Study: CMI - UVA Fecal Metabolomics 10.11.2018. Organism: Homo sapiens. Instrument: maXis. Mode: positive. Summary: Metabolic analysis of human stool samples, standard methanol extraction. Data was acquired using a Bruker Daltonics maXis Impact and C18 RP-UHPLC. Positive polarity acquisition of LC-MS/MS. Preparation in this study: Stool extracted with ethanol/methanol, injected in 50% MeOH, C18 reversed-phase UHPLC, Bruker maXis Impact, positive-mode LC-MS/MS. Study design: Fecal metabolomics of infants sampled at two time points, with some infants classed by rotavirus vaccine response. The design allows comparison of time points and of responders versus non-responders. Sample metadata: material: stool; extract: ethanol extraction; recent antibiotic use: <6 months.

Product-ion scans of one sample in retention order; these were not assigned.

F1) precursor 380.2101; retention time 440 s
Dominant: 143.001 / 185.009 / 189.007 / 203.025 / 339.186 / 357.193
Major: 131.001 / 140.993 / 146.998 / 157.016 / 169.049 / 174.988 / 179.105 / 181.052 / 198.997 / 245.065 / 337.174 / 340.182

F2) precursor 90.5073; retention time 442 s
Dominant: 88.002
Major: 84.947

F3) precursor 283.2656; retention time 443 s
Dominant: 83.088 / 97.101 / 101.058 / 109.101 / 116.969 / 130.951 / 135.118 / 166.943 / 177.165 / 215.885 / 233.912 / 243.882 / 244.883 / 261.888 / 279.901
Major: 153.127 / 164.151 / 247.240

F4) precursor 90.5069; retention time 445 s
Dominant: 88.004
Minor: 84.946

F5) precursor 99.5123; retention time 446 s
Dominant: 97.010
Major: 88.004
Minor: 78.996 / 92.980 / 94.030 / 98.006

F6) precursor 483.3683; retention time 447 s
Dominant: 483.372
Major: 125.097
Minor: 85.102 / 87.044 / 95.087 / 123.084 / 135.079 / 155.116 / 162.095 / 180.856 / 190.013 / 198.000 / 221.227 / 239.239 / 284.820 / 295.155 / 319.108 / 339.169

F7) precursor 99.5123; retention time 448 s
Dominant: 97.010
Major: 88.004 / 98.008
Minor: 76.935 / 78.998 / 79.016 / 79.996 / 82.065 / 89.000 / 97.095

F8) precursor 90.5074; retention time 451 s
Dominant: 83.996 / 84.944 / 86.000 / 88.004
Major: 87.005

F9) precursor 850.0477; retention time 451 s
Dominant: 808.003
Major: 850.054
Minor: 138.056 / 155.006 / 167.056 / 211.100 / 212.915 / 218.149 / 225.932 / 245.932 / 318.926 / 325.317 / 383.821 / 451.939 / 543.971 / 549.397 / 675.982 / 808.998

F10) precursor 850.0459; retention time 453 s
Dominant: 808.000
Major: 808.998
Minor: 111.043 / 165.940 / 175.985 / 184.078 / 185.136 / 210.082 / 227.925 / 243.937 / 244.931 / 271.124 / 299.933 / 344.050 / 401.301 / 655.971 / 807.926 / 850.039

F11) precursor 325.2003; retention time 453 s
Dominant: 243.888 / 325.200
Major: 210.884 / 261.893 / 263.891 / 279.910
Minor: 101.063 / 106.072 / 115.960 / 135.111 / 202.004 / 202.859 / 246.904 / 247.180 / 263.085 / 265.009 / 281.906 / 323.255

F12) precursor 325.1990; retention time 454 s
Dominant: 261.898 / 325.200
Major: 192.878
Minor: 116.976 / 134.972 / 138.108 / 151.991 / 212.872 / 216.883 / 220.866 / 227.148 / 233.906 / 238.879 / 244.885 / 247.862 / 258.881 / 279.907 / 281.894

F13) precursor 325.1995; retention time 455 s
Dominant: 279.907 / 325.201
Major: 233.900 / 243.884 / 261.906 / 263.885
Minor: 115.967 / 116.978 / 117.958 / 140.983 / 179.107 / 210.883 / 217.868 / 244.891 / 247.251 / 259.909 / 261.252 / 306.207

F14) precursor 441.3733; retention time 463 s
Dominant: 441.377
Major: 161.133
Minor: 77.005 / 97.100 / 103.045 / 109.100 / 110.971 / 149.095 / 149.133 / 159.080 / 165.091 / 172.980 / 187.156 / 198.142 / 208.179 / 277.151 / 406.366 / 439.353

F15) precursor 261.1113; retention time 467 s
Dominant: 261.112
Minor: 107.083 / 116.975 / 119.957 / 119.969 / 121.922 / 139.990 / 158.967 / 213.891 / 215.864 / 219.872 / 230.889 / 235.900 / 238.884 / 243.139 / 245.114 / 251.889 / 257.105

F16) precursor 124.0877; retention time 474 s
Dominant: 124.086
Minor: 115.967 / 116.974

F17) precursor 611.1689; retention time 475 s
Dominant: 225.045 / 267.001 / 355.071 / 609.361
Major: 91.057 / 207.035 / 223.066 / 285.011 / 299.063 / 356.071 / 371.100
Minor: 227.038 / 286.004 / 300.067 / 357.069 / 359.034 / 429.091 / 445.121

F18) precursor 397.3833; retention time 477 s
Dominant: 397.387
Major: 81.068 / 105.066 / 133.100 / 135.119 / 147.117 / 149.129 / 159.116 / 161.133 / 162.137 / 175.152 / 176.966 / 177.971 / 197.089 / 229.199
Minor: 79.053 / 114.094 / 119.083

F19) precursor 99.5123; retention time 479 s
Dominant: 97.009
Major: 88.004
Minor: 78.998 / 84.994 / 89.000 / 96.966 / 98.007
Trace: 88.986 / 93.000 / 97.111

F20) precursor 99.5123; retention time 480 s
Dominant: 97.009
Major: 88.004
Minor: 76.934 / 84.944 / 88.028 / 89.001 / 98.007

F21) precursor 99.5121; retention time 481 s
Dominant: 88.004 / 97.010
Major: 78.998 / 98.007
Minor: 79.998 / 84.995 / 89.001
Trace: 96.013

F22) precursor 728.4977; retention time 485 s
Dominant: 728.498
Minor: 89.057 / 97.100 / 115.073 / 117.094 / 175.132 / 179.073 / 184.072 / 186.125 / 193.085 / 224.174 / 233.174 / 240.095 / 273.167 / 296.088 / 369.366 / 431.324 / 487.323

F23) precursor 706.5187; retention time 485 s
Dominant: 108.085 / 166.127 / 175.133 / 184.074 / 233.174
Major: 87.045 / 115.074 / 117.093 / 124.998 / 137.103 / 185.080 / 204.155 / 233.980 / 291.219 / 309.226 / 367.274 / 399.302 / 704.544

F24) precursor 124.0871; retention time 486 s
Dominant: 124.088
Trace: 106.027

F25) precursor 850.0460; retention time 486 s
Dominant: 808.005
Major: 337.109 / 809.001
Minor: 236.960 / 245.937 / 246.921 / 247.930 / 248.917 / 299.923 / 338.109 / 533.452 / 675.993 / 850.051
Trace: 212.915 / 265.252 / 451.950 / 635.955 / 684.632

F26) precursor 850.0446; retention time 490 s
Dominant: 808.000
Minor: 212.916 / 227.928 / 245.937 / 247.931 / 248.914 / 287.997 / 299.925 / 319.939 / 337.106 / 675.974 / 809.005 / 850.046
Trace: 204.087 / 338.055

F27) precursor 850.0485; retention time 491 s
Dominant: 808.001
Major: 337.102
Minor: 207.919 / 227.932 / 236.963 / 245.934 / 246.921 / 249.909 / 281.003 / 299.930 / 319.937 / 338.108 / 543.966 / 655.962 / 675.984 / 684.642 / 809.005 / 850.046

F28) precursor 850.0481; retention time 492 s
Dominant: 808.004
Minor: 175.988 / 245.938 / 337.107 / 655.974 / 675.977 / 809.007
Trace: 173.990 / 227.927 / 265.015 / 338.111

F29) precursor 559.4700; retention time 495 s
Dominant: 559.475
Minor: 123.046 / 123.079 / 203.183 / 233.155 / 264.274 / 282.274 / 331.267 / 526.513
Trace: 83.020 / 148.110 / 165.055 / 166.095 / 233.196 / 233.896 / 255.162 / 503.467 / 551.502

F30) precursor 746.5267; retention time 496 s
Dominant: 117.092 / 175.135 / 186.122 / 389.258 / 447.298 / 563.370 / 679.451
Major: 81.031 / 87.043 / 99.083 / 215.144 / 234.180 / 390.255 / 503.317 / 505.339 / 621.418 / 622.425 / 744.847

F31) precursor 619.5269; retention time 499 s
Dominant: 619.530
Major: 617.513
Minor: 81.073 / 117.964 / 210.921 / 223.932 / 229.922 / 245.934 / 246.925 / 274.934 / 288.929 / 311.957 / 331.948 / 360.217 / 393.984 / 413.988 / 582.442 / 617.436

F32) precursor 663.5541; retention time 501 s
Dominant: 663.555
Major: 117.093
Minor: 87.044 / 99.079 / 175.133 / 268.973
Trace: 93.066 / 97.100 / 111.081 / 157.114 / 230.116 / 233.172 / 283.237 / 293.134 / 310.284 / 341.158 / 409.254 / 467.354

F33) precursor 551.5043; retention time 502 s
Dominant: 551.499
Major: 265.252
Minor: 87.103 / 95.087 / 97.087 / 109.101 / 118.961 / 123.115 / 135.117 / 147.123 / 165.165 / 239.239 / 240.241 / 267.746 / 268.166 / 285.047 / 336.272 / 532.496

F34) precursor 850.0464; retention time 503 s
Dominant: 808.004
Minor: 245.937 / 563.969 / 675.983 / 809.008 / 850.043
Trace: 225.934 / 236.953 / 246.919 / 847.646

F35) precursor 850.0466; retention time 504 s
Dominant: 808.003
Major: 809.004
Minor: 212.920 / 227.928 / 245.940 / 246.922 / 248.918 / 299.930 / 543.961 / 655.974 / 675.979 / 850.040

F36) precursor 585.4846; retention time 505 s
Dominant: 585.487
Trace: 80.053 / 95.086 / 116.079 / 121.065 / 155.081 / 189.125 / 215.092 / 249.057 / 255.231 / 266.262 / 287.054 / 287.151 / 303.253 / 305.247 / 369.260 / 375.211 / 577.158

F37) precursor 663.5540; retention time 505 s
Dominant: 663.554
Minor: 115.074 / 117.091 / 137.110 / 175.136 / 225.048 / 359.036 / 429.088 / 489.064
Trace: 109.099 / 149.047 / 239.090 / 266.997 / 272.197 / 285.018 / 309.284 / 326.968 / 379.149

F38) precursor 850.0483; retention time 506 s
Dominant: 808.001
Major: 808.998
Minor: 164.958 / 225.930 / 227.927 / 228.910 / 232.924 / 234.965 / 245.936 / 246.922 / 248.920 / 339.938 / 563.966 / 655.965 / 675.993
Trace: 175.990 / 676.978 / 695.988

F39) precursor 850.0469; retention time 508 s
Dominant: 807.999
Major: 809.003
Minor: 175.989 / 212.917 / 227.929 / 228.909 / 245.935 / 248.915 / 359.941 / 543.962 / 675.979
Trace: 810.012 / 847.677 / 850.048

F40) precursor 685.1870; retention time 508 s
Dominant: 225.044 / 355.071 / 359.029 / 371.101 / 429.094
Major: 167.055 / 207.032 / 223.064 / 226.046 / 266.999 / 268.980 / 285.010 / 299.066 / 356.073 / 360.030 / 372.107 / 430.089 / 445.119

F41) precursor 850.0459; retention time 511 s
Dominant: 808.001
Major: 809.013
Minor: 245.937 / 655.973 / 675.983
Trace: 155.983

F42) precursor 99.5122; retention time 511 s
Dominant: 97.010
Major: 88.003 / 98.007
Minor: 78.997 / 88.999 / 96.989

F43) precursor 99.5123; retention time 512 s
Dominant: 88.004 / 97.009
Minor: 89.001 / 92.948 / 93.000 / 94.944 / 98.003

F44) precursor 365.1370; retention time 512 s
Dominant: 365.137
Minor: 81.073 / 85.101 / 109.066 / 114.967 / 137.098 / 150.954 / 174.995 / 191.025
Trace: 127.039 / 129.133 / 130.993 / 159.037 / 173.000 / 184.074 / 201.151 / 255.115 / 267.123

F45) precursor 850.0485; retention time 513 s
Dominant: 808.000
Minor: 185.951 / 227.925 / 245.937 / 299.925 / 543.961 / 675.973 / 809.007
Trace: 212.916 / 246.922 / 248.918 / 563.967 / 655.972 / 850.038

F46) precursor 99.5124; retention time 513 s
Dominant: 88.005 / 97.009
Minor: 79.000 / 89.002 / 93.001 / 98.010
Trace: 92.948

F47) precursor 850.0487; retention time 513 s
Dominant: 808.000
Minor: 149.947 / 227.927 / 228.910 / 243.940 / 245.935 / 563.967 / 675.985 / 807.907 / 809.002 / 850.039
Trace: 107.090 / 164.960 / 543.957 / 808.086

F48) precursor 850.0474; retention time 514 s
Dominant: 808.005
Major: 809.007
Minor: 185.947 / 227.927 / 245.936 / 675.981 / 850.054
Trace: 248.916

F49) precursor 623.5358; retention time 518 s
Dominant: 622.033
Major: 236.239 / 263.239 / 620.530
Minor: 81.069 / 83.084 / 95.087 / 111.116 / 135.115 / 191.003 / 245.232 / 264.243 / 264.271 / 337.168 / 338.175 / 339.171 / 602.594 / 621.543

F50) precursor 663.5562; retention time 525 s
Dominant: 663.552
Major: 661.541
Minor: 87.043 / 99.080 / 108.085 / 115.075 / 175.135 / 310.288
Trace: 95.084 / 101.099 / 107.083 / 117.093 / 137.110 / 167.108 / 179.072 / 233.170 / 309.279 / 661.431

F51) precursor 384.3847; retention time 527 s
Dominant: 384.387
Major: 97.103 / 163.144 / 166.986 / 338.344 / 366.352 / 366.390
Minor: 102.064 / 113.089 / 119.088 / 120.090 / 123.039 / 171.044 / 173.094 / 195.001 / 198.088 / 267.266 / 367.372

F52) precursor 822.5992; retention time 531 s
Dominant: 87.043 / 108.086 / 117.092 / 137.107 / 175.133 / 233.176
Major: 99.079 / 115.073 / 157.122 / 166.128 / 291.217
Minor: 81.070 / 118.093 / 195.146 / 204.154 / 311.297 / 367.272 / 425.312

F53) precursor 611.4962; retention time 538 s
Dominant: 609.359 / 611.502
Major: 609.513
Minor: 123.115 / 139.039 / 266.258 / 281.046 / 309.285 / 310.288 / 313.275 / 341.301 / 355.078 / 411.383 / 413.221 / 429.789 / 563.354 / 580.515 / 608.490

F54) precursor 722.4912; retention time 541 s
Dominant: 439.202 / 495.267 / 663.453
Major: 327.077 / 383.139 / 440.207 / 496.269 / 607.387 / 664.456
Minor: 85.101 / 251.046 / 307.108 / 328.081 / 384.145 / 551.328 / 608.391 / 665.469 / 706.637

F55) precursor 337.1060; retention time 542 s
Dominant: 337.104
Minor: 81.070 / 111.120 / 117.959 / 148.976 / 151.051 / 151.150 / 153.125 / 167.034 / 167.113 / 193.159 / 211.175 / 215.014 / 251.245 / 279.088 / 303.307 / 319.236 / 321.318

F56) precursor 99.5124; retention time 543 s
Dominant: 97.011
Major: 88.005 / 98.009
Minor: 76.932 / 79.998 / 88.998

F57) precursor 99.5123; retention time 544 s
Dominant: 88.004 / 97.010 / 98.008
Minor: 79.000 / 79.998 / 89.001

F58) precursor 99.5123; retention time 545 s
Dominant: 88.004 / 97.010
Major: 78.998 / 79.906 / 88.999 / 98.005
Minor: 85.941 / 96.982

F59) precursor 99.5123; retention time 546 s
Dominant: 97.010
Major: 88.005 / 98.007
Minor: 78.998 / 81.070 / 91.003

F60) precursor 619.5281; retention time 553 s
Dominant: 617.514 / 619.527
Major: 262.254
Minor: 121.103 / 135.118 / 245.933 / 263.255 / 264.269 / 265.253 / 280.268 / 283.264 / 334.288 / 339.289 / 602.586
Trace: 107.085 / 333.283 / 540.009 / 584.579

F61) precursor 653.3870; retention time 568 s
Dominant: 653.389
Minor: 83.086 / 169.085 / 309.280 / 337.100 / 541.269 / 649.529 / 650.463 / 650.548 / 651.548
Trace: 132.100 / 167.142 / 170.057 / 199.043 / 265.277 / 307.262 / 312.293 / 344.230

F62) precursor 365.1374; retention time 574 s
Dominant: 365.141
Minor: 85.101 / 111.081 / 113.094 / 121.102 / 124.083 / 131.071 / 133.103 / 145.101 / 147.120 / 150.100 / 163.150 / 195.065 / 205.198 / 243.215 / 247.239 / 325.924 / 336.069

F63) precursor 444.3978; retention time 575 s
Dominant: 179.107 / 444.399
Major: 151.112 / 178.098 / 180.112
Minor: 91.056 / 121.070 / 133.100 / 135.083 / 149.093 / 150.105 / 165.091 / 193.129 / 219.139 / 223.075 / 359.035 / 360.033 / 429.370

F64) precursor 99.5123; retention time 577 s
Dominant: 88.003 / 97.009
Major: 98.008
Minor: 80.944 / 88.998

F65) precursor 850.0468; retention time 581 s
Dominant: 808.002
Major: 809.011
Minor: 245.937 / 543.965 / 563.971 / 675.986 / 684.644 / 810.011
Trace: 317.936 / 850.051

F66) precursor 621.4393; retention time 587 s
Dominant: 339.182 / 357.192
Major: 117.090 / 174.989 / 185.012 / 189.008 / 199.003 / 199.026 / 203.018 / 245.939 / 264.268 / 265.254 / 341.179 / 359.189 / 604.607
Minor: 140.995 / 163.148 / 219.037

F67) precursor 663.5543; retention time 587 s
Dominant: 663.553
Minor: 283.265 / 284.269 / 309.271 / 311.289 / 661.538
Trace: 95.085 / 127.114 / 174.986 / 225.042 / 227.027 / 253.072 / 283.027 / 285.002 / 339.185 / 341.180 / 607.392 / 648.623

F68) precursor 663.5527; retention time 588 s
Dominant: 663.553
Major: 283.263
Minor: 189.003 / 284.268 / 311.293
Trace: 85.098 / 87.043 / 117.093 / 154.997 / 185.014 / 240.164 / 335.165 / 340.192 / 341.180 / 357.195 / 607.385 / 648.637 / 661.980

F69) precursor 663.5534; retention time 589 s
Dominant: 663.555
Minor: 283.267
Trace: 113.131 / 117.091 / 191.003 / 198.999 / 262.257 / 284.272 / 305.246 / 309.279 / 310.279 / 311.295 / 339.184 / 341.179 / 357.191 / 359.031 / 429.093 / 661.450

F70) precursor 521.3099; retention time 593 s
Dominant: 521.306
Major: 264.267 / 281.050 / 299.063
Minor: 97.063 / 141.053 / 157.049 / 158.996 / 199.053 / 223.064 / 225.045 / 265.032 / 266.998 / 285.022 / 300.052 / 301.062 / 326.970 / 415.042

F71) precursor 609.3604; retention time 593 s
Dominant: 609.363
Major: 236.238 / 264.269 / 590.593
Minor: 83.085 / 135.121 / 224.233 / 225.047 / 237.243 / 250.254 / 278.290 / 282.282 / 591.606
Trace: 95.044 / 235.990 / 251.261 / 268.263 / 606.541

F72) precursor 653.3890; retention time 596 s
Dominant: 653.386
Minor: 87.043 / 101.098 / 115.075 / 117.090 / 166.132 / 169.034 / 175.140 / 264.270 / 265.259 / 337.105 / 369.208 / 389.248 / 632.627 / 650.553 / 651.557
Trace: 123.080 / 338.111

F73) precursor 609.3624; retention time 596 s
Dominant: 236.238 / 609.366
Major: 264.270 / 590.591
Minor: 224.237 / 250.253 / 251.254 / 254.249 / 265.275 / 271.120 / 326.343 / 591.588 / 592.608
Trace: 177.140 / 228.095 / 491.354 / 592.562 / 607.417

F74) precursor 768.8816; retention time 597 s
Dominant: 175.132 / 765.611
Major: 81.030 / 87.043 / 99.082 / 101.098 / 108.084 / 115.074 / 117.090 / 137.105 / 177.117 / 186.125 / 195.144 / 224.175 / 273.188 / 447.294 / 509.388 / 766.632

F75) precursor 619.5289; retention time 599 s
Dominant: 619.528
Minor: 80.945 / 110.064 / 284.269 / 339.180 / 616.536
Trace: 113.068 / 197.085 / 217.035 / 225.932 / 257.082 / 311.945 / 331.214 / 335.290 / 427.097 / 429.274 / 540.004 / 617.567
